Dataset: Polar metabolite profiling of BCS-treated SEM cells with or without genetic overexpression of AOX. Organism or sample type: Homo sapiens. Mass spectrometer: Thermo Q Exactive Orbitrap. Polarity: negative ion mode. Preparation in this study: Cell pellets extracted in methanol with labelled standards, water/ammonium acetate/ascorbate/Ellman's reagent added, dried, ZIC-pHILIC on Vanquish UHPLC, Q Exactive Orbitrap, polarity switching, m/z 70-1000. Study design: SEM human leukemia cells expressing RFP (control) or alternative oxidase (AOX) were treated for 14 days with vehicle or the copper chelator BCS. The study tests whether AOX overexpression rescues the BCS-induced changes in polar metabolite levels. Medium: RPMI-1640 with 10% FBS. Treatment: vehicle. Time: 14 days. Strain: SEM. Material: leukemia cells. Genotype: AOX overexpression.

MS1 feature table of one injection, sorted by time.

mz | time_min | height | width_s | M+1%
326.852 | 18.49 | 9.7e5 | 9 | 4
139.976 | 18.49 | 6.0e5 | 8 | -
488.782 | 18.49 | 2.0e5 | 6 | -
554.756 | 18.49 | 1.7e5 | 6 | -
676.697 | 18.49 | 7.5e4 | 6 | -
440.803 | 18.49 | 5.9e4 | 5 | -
490.780 | 18.49 | 5.4e4 | 6 | -
382.818 | 18.51 | 4.1e5 | 8 | 6
448.790 | 18.51 | 3.3e5 | 8 | -
570.729 | 18.51 | 1.3e5 | 6 | -
450.788 | 18.51 | 7.8e4 | 7 | -
610.723 | 18.51 | 6.4e4 | 6 | -
140.940 | 18.51 | 1.8e5 | 18 | -
156.952 | 18.51 | 1.5e5 | 17 | -
200.942 | 18.51 | 1.4e5 | 15 | -
586.703 | 18.51 | 1.1e5 | 8 | -
161.957 | 18.51 | 1.0e5 | 17 | -
180.952 | 18.51 | 8.6e4 | 17 | -
302.890 | 18.51 | 7.1e4 | 11 | -
304.870 | 18.51 | 6.2e4 | 11 | -
708.644 | 18.51 | 5.9e4 | 6 | -
506.754 | 18.51 | 5.4e4 | 6 | -
504.756 | 18.53 | 1.6e5 | 8 | -
342.826 | 18.54 | 8.2e5 | 11 | 3
464.764 | 18.54 | 3.5e5 | 8 | 6
520.729 | 18.54 | 1.4e5 | 8 | -
398.792 | 18.56 | 3.7e5 | 12 | -
194.908 | 18.56 | 2.2e5 | 15 | -
602.676 | 18.56 | 1.0e5 | 9 | -
400.790 | 18.56 | 1.0e5 | 12 | -
724.617 | 18.56 | 6.0e4 | 6 | -
538.700 | 18.56 | 5.0e4 | 20 | -
480.737 | 18.58 | 2.7e5 | 13 | 8
580.695 | 18.58 | 5.5e4 | 20 | -
320.844 | 18.59 | 1.5e5 | 15 | -
536.702 | 18.59 | 1.1e5 | 20 | -
458.756 | 18.59 | 7.1e4 | 19 | -
358.800 | 18.61 | 7.7e5 | 20 | -
498.709 | 18.61 | 1.2e5 | 19 | -
620.650 | 18.61 | 6.9e4 | 13 | -
